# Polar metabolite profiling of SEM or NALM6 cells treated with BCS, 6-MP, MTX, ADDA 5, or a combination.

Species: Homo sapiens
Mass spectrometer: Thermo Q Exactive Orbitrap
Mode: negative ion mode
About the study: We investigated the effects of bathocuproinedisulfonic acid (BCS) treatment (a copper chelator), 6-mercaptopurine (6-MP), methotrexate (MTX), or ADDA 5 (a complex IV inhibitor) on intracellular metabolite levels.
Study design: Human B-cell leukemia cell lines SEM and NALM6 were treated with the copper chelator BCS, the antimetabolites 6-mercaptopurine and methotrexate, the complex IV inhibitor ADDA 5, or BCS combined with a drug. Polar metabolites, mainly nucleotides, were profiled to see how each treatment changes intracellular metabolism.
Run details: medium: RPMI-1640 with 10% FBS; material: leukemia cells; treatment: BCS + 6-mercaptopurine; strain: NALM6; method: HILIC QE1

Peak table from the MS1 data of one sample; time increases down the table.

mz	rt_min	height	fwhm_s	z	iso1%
473.284	1.92	6.1e5	8	1	21
297.244	1.92	5.5e5	4	-	-
318.980	1.92	5.5e5	5	-	-
698.008	1.92	5.2e5	4	-	-
122.036	1.92	5.0e5	30	-	-
328.286	1.92	5.0e5	4	-	-
742.541	1.92	4.7e5	5	-	-
154.981	1.97	2.1e6	11	-	-
281.249	1.97	2.0e6	7	1	13
265.148	1.97	1.7e6	6	-	-
224.003	1.97	1.5e6	8	-	-
83.025	1.97	1.3e6	121	-	-
88.004	1.97	1.2e6	77	-	-
201.982	1.97	1.0e6	10	-	-
290.991	1.97	9.0e5	8	-	-
383.009	1.97	8.3e5	7	-	-
172.958	1.97	7.6e5	86	-	-
94.113	1.97	7.2e5	10	-	-
269.249	1.97	6.9e5	8	-	-
316.011	1.97	6.3e5	7	-	-
226.029	1.97	6.2e5	3	-	-
268.983	1.97	5.2e5	4	-	-
483.259	1.97	4.6e5	6	-	-
349.009	1.99	6.5e6	6	1	14
454.969	1.99	5.2e6	8	1	18
276.988	1.99	3.4e6	9	1	10
447.135	1.99	2.6e6	6	1	22
379.028	1.99	1.7e6	6	1	22
410.002	1.99	1.7e6	6	-	-
420.034	1.99	1.6e6	8	1	31
423.021	1.99	1.3e6	8	-	-
506.979	1.99	1.3e6	8	-	-
378.975	1.99	1.1e6	7	-	-
336.021	1.99	1.1e6	6	-	-
388.061	1.99	8.5e5	9	-	-
482.255	1.99	8.1e5	9	-	-
422.959	1.99	8.1e5	6	-	-
259.012	1.99	7.2e5	6	-	-
337.013	1.99	6.9e5	8	-	-
416.948	1.99	6.8e5	8	-	-
363.979	1.99	6.3e5	9	-	-
379.047	1.99	6.2e5	6	-	-
423.044	1.99	5.9e5	10	-	-
426.987	1.99	4.8e5	6	-	-
303.233	1.99	4.7e5	4	-	-
253.218	1.99	4.7e5	6	-	-
152.989	2.00	3.9e6	11	-	-
135.030	2.00	2.3e6	8	-	-
260.993	2.00	2.2e6	7	1	10
180.013	2.00	2.2e6	13	-	-
106.041	2.00	1.9e6	21	-	-
181.992	2.00	1.1e6	8	-	-
212.002	2.00	9.5e5	13	-	-
168.966	2.00	8.4e5	13	-	-
94.114	2.00	7.4e5	11	-	-
138.986	2.00	7.4e5	16	-	-
241.218	2.00	7.1e5	6	-	-
94.754	2.00	6.6e5	13	-	-
151.981	2.00	6.3e5	11	-	-
297.154	2.00	6.1e5	5	-	-
843.560	2.00	5.9e5	13	-	-
251.096	2.00	5.9e5	6	-	-
269.213	2.00	5.6e5	7	-	-
382.998	2.00	5.6e5	8	-	-
179.017	2.00	5.1e5	13	-	-
135.986	2.00	5.0e5	11	-	-
332.006	2.02	6.8e6	7	-	-
364.986	2.02	5.5e6	7	1	16
245.972	2.02	5.2e6	6	-	-
265.029	2.02	3.6e6	6	1	11
682.013	2.02	3.4e6	5	1	35
438.992	2.02	2.2e6	6	-	-
698.009	2.02	2.2e6	5	-	-
391.025	2.02	1.9e6	7	1	23
395.001	2.02	1.4e6	6	1	27
227.202	2.02	1.2e6	10	-	-
279.160	2.02	1.1e6	6	-	-
233.972	2.02	8.8e5	8	-	-
261.967	2.02	6.0e5	6	-	-
439.113	2.02	5.7e5	10	-	-
334.002	2.02	5.6e5	8	-	-
305.019	2.02	5.4e5	7	-	-
229.977	2.02	5.1e5	7	-	-
666.018	2.02	4.6e5	5	-	-
309.171	2.03	6.3e6	7	1	19
257.982	2.03	2.5e6	10	-	-
275.980	2.03	2.1e6	6	-	-
259.985	2.03	1.5e6	6	-	-
341.061	2.03	1.1e6	6	-	-
185.969	2.03	8.0e5	13	-	-
351.005	2.03	5.8e5	5	-	-
271.229	2.03	5.8e5	7	-	-
396.961	2.03	5.5e5	11	-	-
473.075	2.03	5.4e5	13	-	-
374.246	2.05	4.9e6	8	1	22
408.982	2.05	2.7e6	8	1	18
485.993	2.05	2.6e6	6	-	-
456.975	2.05	2.0e6	8	1	21
394.007	2.05	1.9e6	7	-	-
654.304	2.05	1.8e6	7	1	30
349.978	2.05	1.4e6	8	-	-
269.140	2.05	8.0e5	8	-	-
239.129	2.05	7.7e5	10	-	-
498.291	2.05	6.6e5	9	-	-
503.975	2.05	6.5e5	11	-	-
639.900	2.05	6.4e5	9	-	-
249.150	2.05	6.1e5	8	-	-
277.181	2.05	5.3e5	7	-	-
551.956	2.05	5.3e5	6	-	-
410.997	2.05	5.1e5	5	-	-
289.981	2.05	5.1e5	6	-	-
199.171	2.05	1.6e6	11	-	-
870.588	2.05	7.3e5	14	-	-
96.970	2.05	4.7e5	19	-	-
94.981	2.08	7.3e6	10	-	-
171.139	2.08	3.6e6	6	1	9
820.573	2.08	3.0e6	18	-	-
80.965	2.08	2.3e6	74	-	-
239.060	2.08	1.2e6	6	-	-
842.557	2.08	1.2e6	16	-	-
846.589	2.08	1.2e6	18	1	56
792.541	2.08	1.0e6	18	-	-
122.991	2.08	6.8e5	18	-	-
81.046	2.08	6.0e5	27	-	-
798.251	2.08	5.8e5	6	-	-
258.985	2.08	5.7e5	6	-	-
201.114	2.08	5.5e5	8	-	-
209.155	2.08	5.3e5	6	-	-
768.551	2.08	5.1e5	14	-	-
333.092	2.11	6.7e6	3	1	14
376.062	2.11	5.0e6	3	-	-
332.072	2.11	4.0e6	3	1	18
693.110	2.11	3.7e6	6	1	30
124.023	2.11	3.3e6	10	-	-
140.018	2.11	2.4e6	10	-	-
289.102	2.11	2.3e6	4	-	-
334.033	2.11	1.9e6	7	1	12
457.054	2.11	1.7e6	3	-	-
288.045	2.11	1.7e6	11	-	-
299.115	2.11	1.6e6	6	1	13
409.047	2.11	1.5e6	3	1	20
229.959	2.11	1.5e6	8	-	-
255.114	2.11	1.4e6	7	1	25
800.066	2.11	1.2e6	6	-	-
500.279	2.11	1.1e6	8	1	38
297.100	2.11	9.2e5	6	-	-
221.082	2.11	8.1e5	3	-	-
223.029	2.11	7.9e5	6	-	-
199.134	2.11	7.6e5	10	-	-
329.126	2.11	7.4e5	10	-	-
350.985	2.11	7.4e5	4	-	-
430.072	2.11	7.0e5	6	-	-
213.150	2.11	6.7e5	10	-	-
368.033	2.11	6.0e5	3	-	-
605.066	2.11	5.6e5	4	-	-
262.064	2.11	5.6e5	4	-	-
177.092	2.11	5.5e5	10	-	-
256.056	2.11	5.2e5	11	-	-
330.056	2.11	5.1e5	8	-	-
482.757	2.11	4.9e5	12	-	-
427.072	2.11	4.9e5	8	-	-
274.030	2.11	4.8e5	6	-	-
253.145	2.11	4.7e5	10	-	-
413.065	2.11	4.7e5	6	-	-
270.208	2.11	4.7e5	10	-	-
211.134	2.11	4.6e5	10	-	-
584.358	2.13	5.9e5	8	1	44
439.057	2.13	5.2e5	11	-	-
556.327	2.13	4.9e5	6	-	-
316.040	2.16	5.0e6	5	1	13
143.108	2.16	4.7e6	11	1	8
448.083	2.16	3.8e6	5	1	16
272.051	2.16	2.9e6	5	1	17
378.024	2.16	2.9e6	5	-	-
360.031	2.16	2.8e6	5	1	17
242.052	2.16	2.7e6	5	1	16
249.089	2.16	1.5e6	5	1	14
257.982	2.16	1.3e6	4	-	-
221.082	2.16	8.5e5	4	-	-
269.105	2.16	7.0e5	10	-	-
185.118	2.16	6.8e5	14	-	-
377.065	2.16	6.7e5	8	1	25
433.029	2.16	5.5e5	11	1	36
401.111	2.16	5.4e5	8	-	-
272.063	2.19	6.3e6	5	-	-
123.015	2.19	4.8e6	13	-	-
151.010	2.19	2.9e6	10	-	-
277.084	2.19	2.8e6	5	1	13
228.161	2.19	2.6e6	4	1	11
212.012	2.19	1.9e6	6	-	-
152.018	2.19	8.9e5	10	-	-
314.061	2.19	7.2e5	11	-	-
239.546	2.19	6.9e5	5	-	-
211.098	2.19	6.4e5	13	-	-
479.092	2.21	7.6e5	10	1	23
670.094	2.23	4.6e5	5	-	-
268.073	2.24	6.1e6	5	1	16
254.023	2.24	3.5e6	4	1	13
254.052	2.24	2.6e6	5	-	-
284.051	2.24	2.0e6	4	-	-
